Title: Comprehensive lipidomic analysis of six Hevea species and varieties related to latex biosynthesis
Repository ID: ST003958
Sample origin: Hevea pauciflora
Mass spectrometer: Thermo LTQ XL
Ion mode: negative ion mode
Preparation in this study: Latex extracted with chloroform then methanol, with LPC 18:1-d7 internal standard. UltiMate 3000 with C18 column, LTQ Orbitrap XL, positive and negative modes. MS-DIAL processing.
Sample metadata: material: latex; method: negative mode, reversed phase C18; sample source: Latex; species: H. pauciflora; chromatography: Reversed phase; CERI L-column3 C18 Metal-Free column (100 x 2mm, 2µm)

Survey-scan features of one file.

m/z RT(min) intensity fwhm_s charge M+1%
1163.0 5.23 2.1e3 7 - -
543.1 5.24 7.6e3 41 - -
642.1 5.26 4.2e3 117 - -
214.9 5.30 2.3e3 16 - -
1122.3 5.31 2.5e3 14 - -
250.2 5.35 2.6e3 6 - -
501.1 5.40 9.0e3 6 - -
211.0 5.60 3.3e3 54 - -
233.1 5.62 6.0e3 12 - -
250.1 5.64 2.4e3 16 - -
249.1 5.69 1.4e4 17 - -
425.1 5.70 3.7e3 38 - -
1146.0 5.70 2.2e3 12 - -
1190.6 5.83 1.7e3 8 - -
250.2 5.86 2.4e3 6 - -
1262.7 5.86 2.2e3 49 - -
880.4 5.89 2.3e3 5 - -
544.1 5.90 2.4e3 5 - -
249.1 5.94 1.4e4 15 - -
233.2 5.99 8.1e3 28 - -
501.1 6.11 1.0e4 48 - -
249.1 6.12 1.5e4 9 1 14
593.2 6.12 2.6e3 16 - -
641.1 6.26 1.0e4 3 - -
214.9 6.29 2.4e3 5 - -
1146.0 6.33 2.2e3 16 - -
425.1 6.34 4.1e3 25 - -
250.1 6.37 2.9e3 15 - -
210.9 6.40 3.3e3 15 - -
1163.1 6.48 1.8e3 21 - -
233.1 6.50 6.4e3 11 - -
250.2 6.61 2.4e3 7 - -
517.1 6.64 2.5e3 12 - -
1129.3 6.67 7.2e3 27 - -
1262.7 6.70 2.4e3 21 - -
581.1 6.80 1.9e3 14 - -
210.9 6.81 2.1e3 15 - -
517.1 6.91 3.0e3 15 - -
1262.7 6.91 2.1e3 13 - -
1129.3 6.94 7.0e3 16 - -
543.1 7.12 8.0e3 121 - -
425.1 7.15 5.2e3 80 - -
210.9 7.15 3.1e3 9 - -
1146.0 7.15 2.2e3 34 - -
233.2 7.17 7.1e3 36 - -
1122.3 7.20 2.8e3 42 - -
250.1 7.20 2.6e3 11 - -
641.1 7.21 1.2e4 134 - -
1129.3 7.21 7.4e3 51 - -
210.9 7.43 2.9e3 27 - -
250.1 7.43 2.8e3 28 - -
501.1 7.46 1.7e4 72 - -
1305.5 7.53 2.3e3 11 - -
880.4 7.56 1.7e3 5 - -
214.9 7.57 1.6e3 10 - -
503.1 7.68 2.9e3 23 - -
543.1 7.75 6.5e3 13 - -
1106.1 7.75 3.2e3 98 - -
214.9 7.75 2.6e3 7 - -
501.1 7.78 1.6e4 230 - -
1146.0 7.81 2.3e3 29 - -
543.1 7.84 7.0e3 16 - -
642.1 7.85 4.4e3 219 - -
485.2 7.85 3.8e3 24 - -
502.1 8.00 6.4e3 152 - -
594.2 8.00 3.0e3 57 - -
517.1 8.04 4.2e3 151 - -
1122.3 8.04 2.9e3 129 - -
1106.1 8.05 3.3e3 99 - -
211.0 8.07 2.9e3 51 - -
250.1 8.08 3.2e3 19 - -
880.4 8.16 2.0e3 11 - -
543.1 8.22 7.7e3 18 - -
233.2 8.33 7.2e3 75 - -
485.3 8.33 4.6e3 24 - -
249.1 8.36 1.5e4 136 - -
880.4 8.44 2.3e3 7 - -
1146.0 8.47 2.9e3 23 - -
249.1 8.61 1.3e4 86 - -
485.3 8.61 5.7e3 28 - -
573.4 8.74 3.2e4 12 1 30
590.4 8.74 2.2e3 8 - -
1262.7 8.81 2.3e3 99 - -
503.1 8.88 6.3e3 82 - -
1146.0 8.88 2.9e3 98 - -
485.3 9.05 8.4e3 22 - -
641.1 9.14 1.1e4 196 1 50
210.9 9.14 2.6e3 65 - -
573.4 9.21 2.2e5 16 1 26
641.4 9.21 2.8e4 16 1 19
513.4 9.21 2.5e4 16 1 26
590.4 9.21 1.6e4 16 - -
572.4 9.21 1.4e4 16 - -
625.3 9.21 1.3e4 16 - -
593.2 9.28 1.5e4 191 1 43
657.4 9.28 3.6e3 22 - -
880.4 9.34 1.8e3 26 - -
485.3 9.50 1.0e4 24 - -
543.1 9.55 7.2e3 57 - -
485.3 9.68 9.5e3 40 1 43
637.1 9.73 1.1e4 90 - -
638.2 9.86 4.2e3 141 - -
544.1 9.86 2.1e3 21 - -
250.2 10.03 2.5e3 71 - -
577.1 10.10 2.7e3 16 - -
1106.1 10.13 3.1e3 34 - -
502.1 10.16 5.8e3 87 - -
757.2 10.24 4.1e3 76 - -
577.2 10.28 4.8e3 5 - -
659.1 10.31 3.0e3 35 - -
485.3 10.32 8.3e3 49 - -
295.0 10.32 2.8e3 15 - -
578.2 10.34 2.0e3 9 - -
1129.3 10.35 7.4e3 206 - -
642.1 10.38 4.1e3 115 - -
635.1 10.38 2.3e3 12 - -
543.1 10.43 6.8e3 49 - -
486.3 10.54 2.9e3 20 - -
503.1 10.55 2.9e3 31 - -
1163.1 10.55 1.8e3 24 - -
249.1 10.61 1.6e4 35 - -
1146.0 10.61 2.4e3 15 - -
637.1 10.64 8.0e3 62 - -
1262.7 10.64 2.2e3 19 - -
425.1 10.68 4.1e3 45 - -
757.2 10.72 3.7e3 36 - -
295.1 10.79 2.5e3 20 - -
211.0 10.94 1.5e3 16 - -
502.1 10.97 4.6e3 25 - -
233.2 11.03 7.8e3 64 - -
655.4 11.06 3.9e3 11 - -
713.2 11.09 7.2e3 32 - -
1106.1 11.11 3.3e3 148 - -
517.1 11.15 2.8e3 42 - -
1262.7 11.18 2.0e3 8 - -
543.1 11.22 6.5e3 197 - -
486.3 11.30 2.8e3 21 - -
638.2 11.31 3.4e3 9 - -
1262.7 11.31 2.0e3 40 - -
210.9 11.32 2.1e3 18 - -
577.2 11.33 2.9e3 29 - -
250.2 11.35 2.6e3 24 - -
713.2 11.40 9.8e3 16 - -
485.3 11.41 6.1e3 18 - -
757.2 11.41 3.3e3 71 - -
477.2 11.41 2.0e3 11 - -
569.2 11.42 2.6e3 7 - -
994.9 11.46 4.2e3 16 - -
1122.3 11.66 2.7e3 44 - -
1190.6 11.66 1.8e3 15 - -
715.2 11.74 2.5e3 22 - -
503.1 11.92 2.7e3 34 - -
233.2 11.95 6.9e3 37 - -
641.1 11.97 7.4e3 19 - -
1044.9 11.97 3.7e3 3 - -
501.1 12.03 1.2e4 76 - -
577.1 12.11 2.1e3 15 - -
249.1 12.18 1.5e4 47 - -
477.2 12.18 3.3e3 36 - -
638.2 12.19 2.4e3 23 - -
729.2 12.26 4.1e3 169 - -
1146.0 12.27 2.5e3 76 - -
641.1 12.33 1.0e4 74 1 36
729.4 12.38 9.9e3 15 1 25
715.2 12.44 4.9e3 12 - -
1122.3 12.44 2.6e3 31 - -
1262.7 12.44 2.4e3 39 - -
517.1 12.46 2.7e3 15 - -
461.4 12.47 2.7e3 20 - -
503.1 12.55 2.4e3 17 - -
545.1 12.60 2.5e3 20 - -
233.2 12.71 6.2e3 79 - -
1106.1 12.75 2.8e3 42 - -
517.1 12.75 2.8e3 17 - -
250.2 12.81 2.2e3 25 - -
1163.1 12.82 2.2e3 3 - -
249.1 12.85 1.4e4 12 - -
219.8 12.88 1.4e3 14 - -
1146.0 12.95 2.2e3 10 - -
477.2 12.98 2.1e3 10 - -
517.1 13.03 3.4e3 4 - -
757.2 13.06 3.3e3 12 - -
735.2 13.10 2.0e3 13 - -
503.1 13.18 2.6e3 24 - -
249.1 13.22 1.7e4 58 - -
642.1 13.22 4.2e3 73 - -
669.5 13.25 8.2e3 14 - -
644.5 13.30 1.7e3 11 - -
714.2 13.31 1.3e4 102 - -
670.5 13.31 2.9e3 21 - -
517.1 13.36 3.8e3 35 - -
790.2 13.36 2.7e3 16 - -
1122.3 13.45 2.8e3 45 - -
805.2 13.45 2.1e3 14 - -
250.1 13.50 2.6e3 19 - -
461.3 13.55 2.5e3 10 - -
714.2 13.68 1.2e4 269 - -
641.1 13.68 8.8e3 63 - -
685.2 13.68 4.0e3 146 - -
461.4 13.69 3.6e3 17 - -
